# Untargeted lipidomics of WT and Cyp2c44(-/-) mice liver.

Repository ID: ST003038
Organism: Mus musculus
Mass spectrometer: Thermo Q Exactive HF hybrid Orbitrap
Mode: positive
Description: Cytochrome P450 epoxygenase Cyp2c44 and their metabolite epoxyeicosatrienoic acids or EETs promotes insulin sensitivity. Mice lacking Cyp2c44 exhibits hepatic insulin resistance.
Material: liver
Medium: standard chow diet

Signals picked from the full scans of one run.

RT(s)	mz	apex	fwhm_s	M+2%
109	578.317	1.7e6	34	-
109	568.333	1.7e6	23	-
109	225.185	1.7e6	6	-
109	326.196	1.6e6	17	-
110	362.253	3.7e6	10	-
110	367.211	2.7e6	40	-
111	458.274	3.8e6	39	-
111	421.243	3.3e6	7	-
111	257.175	3.2e6	7	-
111	443.226	2.3e6	8	-
111	622.344	1.5e6	26	-
112	448.254	9.1e6	31	-
112	283.190	5.0e6	7	-
112	474.269	5.0e6	30	-
112	314.233	4.4e6	7	-
112	297.206	3.6e6	10	-
112	300.217	3.5e6	7	-
112	428.263	2.0e6	30	-
112	528.280	2.0e6	7	-
112	363.238	1.6e6	4	-
112	300.253	1.5e6	3	-
112	265.180	1.3e6	27	-
112	494.296	4.9e6	26	-
112	258.206	4.1e6	7	-
112	365.196	2.3e6	21	-
112	360.274	1.4e6	6	-
113	460.271	3.4e6	8	-
113	223.169	2.5e6	14	-
113	403.233	2.3e6	11	-
113	459.277	1.7e6	17	-
113	401.236	1.3e6	21	-
113	447.278	1.1e6	27	-
114	325.201	5.7e6	39	-
114	241.180	4.4e6	9	-
114	342.227	3.7e6	9	-
114	385.222	3.3e6	33	-
114	339.217	3.0e6	13	-
114	518.295	2.3e6	46	-
114	249.148	2.3e6	10	-
114	276.217	1.9e6	5	-
115	476.285	6.4e6	51	-
115	251.164	3.4e6	27	-
115	548.306	3.1e6	30	-
115	304.248	2.1e6	3	-
115	461.274	2.0e6	20	-
115	412.269	1.5e6	8	-
115	470.274	1.3e6	32	-
116	279.093	4.8e6	4	-
116	402.285	3.0e6	15	-
116	479.285	1.9e6	7	-
116	429.248	1.7e6	6	-
116	356.243	1.3e6	31	-
117	272.186	8.3e6	5	-
117	532.311	3.0e6	55	-
117	290.232	1.5e6	4	-
117	398.253	1.3e6	42	-
117	489.288	1.2e6	27	-
117	526.285	4.2e6	5	-
117	564.301	3.4e6	22	-
117	472.290	2.8e6	32	-
117	405.248	1.7e6	8	-
117	267.123	1.4e6	4	-
117	584.329	1.1e6	8	-
117	311.149	1.1e6	8	-
118	358.259	6.7e6	5	-
118	378.249	4.7e6	18	-
119	253.180	1.1e7	6	-
119	290.196	1.0e7	6	-
119	341.232	5.6e6	5	-
119	348.219	2.2e6	7	-
119	270.206	1.7e6	5	-
120	490.300	5.4e6	26	-
120	383.243	2.6e6	24	-
120	506.260	2.6e6	35	-
120	504.297	2.3e6	8	-
120	370.258	2.0e6	14	-
120	552.302	1.4e6	27	-
120	503.302	1.2e6	11	-
121	416.264	7.6e6	27	-
121	330.227	6.0e6	30	-
121	492.280	5.8e6	38	-
121	442.243	5.1e6	6	-
121	460.290	4.6e6	47	-
121	343.212	3.8e6	6	-
121	510.290	3.6e6	7	-
121	369.227	3.3e6	26	-
121	550.322	3.2e6	62	-
121	388.269	3.1e6	35	-
121	327.217	3.0e6	25	-
121	478.301	3.0e6	33	-
121	534.327	2.9e6	41	-
121	309.206	2.9e6	23	-
121	546.326	2.4e6	25	-
121	516.316	2.4e6	45	-
121	566.318	2.4e6	29	-
121	348.238	2.3e6	27	-
121	387.238	2.3e6	9	-
121	502.300	2.2e6	32	-
121	548.342	2.2e6	14	-
121	353.232	2.1e6	64	-
121	410.254	1.9e6	5	-
121	518.331	1.9e6	17	-
121	606.348	1.7e6	39	-
121	492.315	1.7e6	26	-
121	530.331	1.7e6	27	-
121	443.263	1.7e6	32	-
121	590.354	1.7e6	40	-
121	504.315	1.6e6	31	-
121	588.338	1.6e6	27	-
121	576.337	1.6e6	24	-
121	401.253	1.5e6	28	-
121	544.310	1.5e6	31	-
121	439.270	1.5e6	29	-
121	624.360	1.5e6	23	-
121	588.370	1.4e6	8	-
121	592.332	1.4e6	33	-
121	486.305	1.4e6	47	-
121	604.333	1.4e6	43	-
121	456.295	1.3e6	42	-
121	514.300	1.3e6	45	-
121	618.349	1.3e6	25	-
121	414.284	1.3e6	56	-
121	409.258	1.2e6	62	-
121	602.353	1.1e6	15	-
121	528.316	1.1e6	27	-
122	288.290	1.0e7	4	-
122	426.321	5.9e6	3	-
122	386.253	5.4e6	34	-
122	313.201	4.4e6	29	-
122	386.290	3.9e6	6	-
122	319.227	3.6e6	4	-
122	416.300	3.5e6	4	-
122	422.275	3.4e6	5	-
122	333.206	3.2e6	4	-
122	285.206	3.1e6	6	-
122	474.305	3.0e6	23	-
122	316.248	3.0e6	5	-
122	351.216	2.8e6	28	-
122	311.222	2.8e6	54	-
122	332.243	2.7e6	20	-
122	299.222	2.7e6	5	-
122	430.279	2.7e6	31	-
122	444.295	2.4e6	52	-
122	404.300	2.4e6	5	-
122	442.279	2.3e6	40	-
122	335.222	2.1e6	7	-
122	458.311	2.1e6	12	-
122	460.326	1.9e6	10	-
122	462.306	1.9e6	46	-
122	552.337	1.9e6	26	-
122	267.195	1.9e6	18	-
122	608.364	1.8e6	17	-
122	425.253	1.8e6	50	-
122	385.258	1.8e6	11	-
122	446.310	1.8e6	9	-
122	281.211	1.7e6	38	-
122	302.233	1.7e6	19	-
122	448.290	1.7e6	42	-
122	329.232	1.7e6	9	-
122	430.316	1.7e6	10	-
122	432.295	1.7e6	16	-
122	369.263	1.6e6	5	-
122	463.290	1.6e6	6	-
122	371.243	1.5e6	17	-
122	367.248	1.5e6	73	-
122	476.321	1.5e6	12	-
122	536.342	1.5e6	17	-
122	532.347	1.5e6	13	-
122	488.320	1.5e6	18	-
122	592.370	1.4e6	11	-
122	420.295	1.4e6	5	-
122	384.274	1.4e6	20	-
122	445.279	1.4e6	23	-
122	574.360	1.4e6	11	-
122	500.321	1.3e6	54	-
122	620.364	1.3e6	22	-
122	307.190	1.3e6	34	-
122	502.336	1.3e6	8	-
122	327.253	1.3e6	6	-
122	390.285	1.3e6	8	-
122	239.201	1.3e6	5	-
122	406.280	1.3e6	19	-
122	516.352	1.3e6	7	-
122	428.300	1.3e6	69	-
122	442.316	1.3e6	31	-
122	604.369	1.2e6	15	-
122	560.343	1.2e6	19	-
122	399.274	1.2e6	5	-
122	636.359	1.1e6	24	-
122	279.195	1.1e6	56	-
122	472.326	1.1e6	6	-
122	436.290	1.1e6	23	-
122	351.253	1.1e6	3	-
122	301.216	1.1e6	3	-
122	499.289	1.1e6	21	-
122	485.273	1.1e6	5	-
123	384.237	2.6e6	46	-
123	374.290	2.5e6	11	-
124	363.221	8.6e6	13	-
124	295.190	3.7e6	43	-
124	419.227	2.4e6	7	-
124	272.222	8.7e6	7	-
124	237.185	5.2e6	7	-
124	300.253	1.4e6	7	-
124	441.209	1.3e6	8	-
125	328.248	2.1e6	32	-
125	277.143	1.5e6	12	-
125	457.183	1.1e6	7	-
130	269.211	1.7e6	52	-
132	310.201	1.4e6	10	-
134	326.196	1.8e6	9	-
134	520.292	2.9e6	13	-
134	519.296	1.1e6	17	-
135	237.149	3.7e6	9	-
135	219.138	3.5e6	7	-
135	432.238	2.7e6	11	-
135	399.141	2.6e6	7	-
135	494.260	1.9e6	14	-
135	352.197	1.4e6	9	-
135	383.168	1.3e6	7	-
135	415.211	1.2e6	10	-
136	323.222	1.8e6	11	-
138	345.191	1.7e6	11	-
138	249.206	1.7e6	8	-
138	305.174	1.2e6	8	-
138	286.238	1.1e6	56	-
139	331.267	2.0e6	12	-
139	228.196	1.3e6	12	-
140	313.237	9.0e6	12	-
141	274.274	6.9e6	10	-
142	330.264	9.2e6	13	-
142	320.207	5.0e6	8	-
142	577.281	1.5e6	15	-
143	316.248	3.7e6	9	-
144	340.212	4.4e6	8	-
144	267.232	2.7e6	10	-
144	265.216	1.4e6	21	-
144	225.185	1.3e6	16	-
145	342.264	1.5e6	10	-
146	325.237	2.3e6	11	-
146	399.142	1.9e6	7	-
146	345.167	1.6e6	8	-
146	332.150	1.3e6	6	-
147	356.279	2.9e6	10	-
147	339.253	1.5e6	11	-
150	244.227	4.2e6	8	-
151	333.206	2.3e6	13	-
151	368.243	2.0e6	9	-
151	337.237	1.5e6	34	-
152	300.253	4.6e6	13	-
152	277.180	1.3e6	14	-
152	214.253	1.1e6	14	-
154	283.227	2.4e6	26	-
156	221.154	2.6e6	10	-
156	403.233	2.3e6	10	-
156	388.306	1.9e6	16	-
157	420.259	6.9e6	13	-
157	436.254	4.5e6	14	-
157	318.264	1.9e6	15	-
158	286.274	6.2e6	13	-
158	313.321	1.3e6	15	-
160	346.259	3.0e6	27	-
161	332.280	6.9e6	11	-
161	332.243	2.2e6	13	-
165	326.215	1.4e6	9	-
166	363.253	1.3e6	19	-
166	312.253	1.2e6	9	-
167	295.227	7.2e6	12	-
167	301.216	1.2e6	11	-
169	400.306	2.5e6	12	-
169	383.279	1.5e6	11	-
170	372.274	2.1e6	66	-
170	293.175	2.0e6	9	-
175	207.138	2.7e6	8	-
179	327.078	3.2e6	8	-
179	414.321	2.4e6	19	-
181	294.207	2.2e6	10	-
181	221.117	1.9e6	10	-
181	342.300	1.7e6	10	-
183	314.269	9.0e6	9	-
183	279.232	1.8e6	10	-
183	416.337	1.6e6	14	-
183	277.180	1.5e6	10	-
186	351.253	1.2e6	15	-
188	312.290	2.6e6	11	-
189	344.280	1.6e6	14	-
192	327.253	2.7e6	12	-
192	311.258	1.2e6	12	-
193	297.206	2.9e6	40	-
193	304.300	2.3e6	11	-
193	355.248	1.4e6	55	-
195	566.324	3.7e6	8	-
196	293.211	2.0e6	14	-
197	328.248	2.0e6	14	-
198	570.283	6.2e6	8	6
198	353.269	1.4e6	45	-
202	440.337	4.9e6	11	-
202	524.276	2.6e6	8	-
202	518.324	2.5e6	7	-
203	221.117	7.2e6	8	-
203	277.180	3.0e6	8	-
203	315.136	1.5e6	6	-
203	203.106	1.5e6	8	-
203	322.237	1.2e6	7	-
204	314.232	1.2e6	8	-
205	500.277	9.4e6	8	4
205	298.274	2.7e6	9	-
206	255.232	2.0e6	10	-
206	621.304	1.4e6	8	-
207	638.331	3.0e6	8	-
208	302.305	3.5e6	10	-
208	546.282	1.5e6	8	-
210	265.180	1.2e6	43	-
211	319.227	3.4e6	8	-
211	360.181	3.1e6	11	-
211	343.154	2.9e6	10	-
211	301.216	1.7e6	9	-
212	352.248	3.5e6	8	-
212	570.283	2.6e6	8	-
214	316.321	1.1e6	22	-
215	338.306	1.5e6	9	-
216	518.324	1.1e7	11	5
216	372.311	9.0e6	18	2
216	355.284	6.0e6	12	-
216	267.232	3.9e6	16	-
216	377.266	2.2e6	12	-
216	277.180	1.5e6	8	-
216	370.258	1.2e6	8	-
217	310.201	7.2e6	7	-
217	500.277	3.4e6	8	-
217	358.295	2.8e6	10	-
217	325.274	2.0e6	9	-
217	580.303	1.9e6	7	-
217	428.337	1.4e6	49	-
218	427.269	1.8e6	14	-
218	384.311	1.7e6	10	-
220	328.248	1.6e6	9	-
220	367.284	1.6e6	9	-
221	211.109	1.4e6	7	-
222	309.279	3.5e6	8	-
223	398.326	2.3e6	10	-
223	369.227	2.2e6	10	-
223	313.144	1.8e6	6	-
224	476.278	1.6e6	8	-
226	203.179	1.5e6	8	-
228	468.308	9.8e6	7	6
228	279.232	9.6e6	11	-
228	388.321	2.6e6	7	-
228	343.227	2.2e6	8	-
230	319.227	1.8e6	9	-
231	434.236	5.4e6	7	-
231	316.321	4.5e6	9	-
231	451.262	2.4e6	7	-
232	327.232	2.1e6	8	-
232	340.231	1.8e6	7	-
232	544.339	1.7e6	6	-
233	314.305	3.4e6	7	-
233	317.209	2.1e6	4	-
233	298.347	1.6e6	8	-
234	303.232	1.1e7	7	-
234	416.337	8.3e6	13	-
234	342.300	4.6e6	9	-
234	364.321	3.6e6	8	-
234	277.216	3.0e6	7	-
234	325.274	1.8e6	9	-
236	606.295	6.4e6	8	10
236	886.557	1.5e6	4	-
237	568.090	2.8e6	6	-
237	568.576	1.5e6	6	-
237	1157.652	1.2e6	6	-
238	571.712	2.6e6	8	-
241	327.232	1.2e6	8	-
242	275.200	9.5e6	5	-
242	388.251	1.8e6	6	-
242	405.278	1.6e6	5	-
242	299.258	1.4e6	7	-
243	279.159	8.8e6	6	-
243	360.310	4.6e6	7	-
243	398.326	4.4e6	10	-
243	285.221	3.2e6	7	-
243	203.223	1.8e6	71	-
243	378.248	1.8e6	5	-
243	361.222	1.3e6	5	-
245	385.273	6.3e6	6	-
245	548.273	3.0e6	7	-
245	1576.861	2.3e6	5	50
245	399.250	2.1e6	4	-
245	523.315	1.2e6	6	-
246	472.342	4.1e6	5	-
247	314.305	7.1e6	7	-
247	1019.610	2.5e6	5	-
247	374.290	1.6e6	14	-
247	354.299	1.5e6	6	-
247	576.411	1.1e6	5	-
248	295.226	1.0e7	7	-
248	566.321	7.7e6	8	-
248	554.322	2.1e6	6	-
248	1037.657	1.8e6	5	-
249	1093.624	4.5e6	5	21
249	582.295	2.9e6	8	-
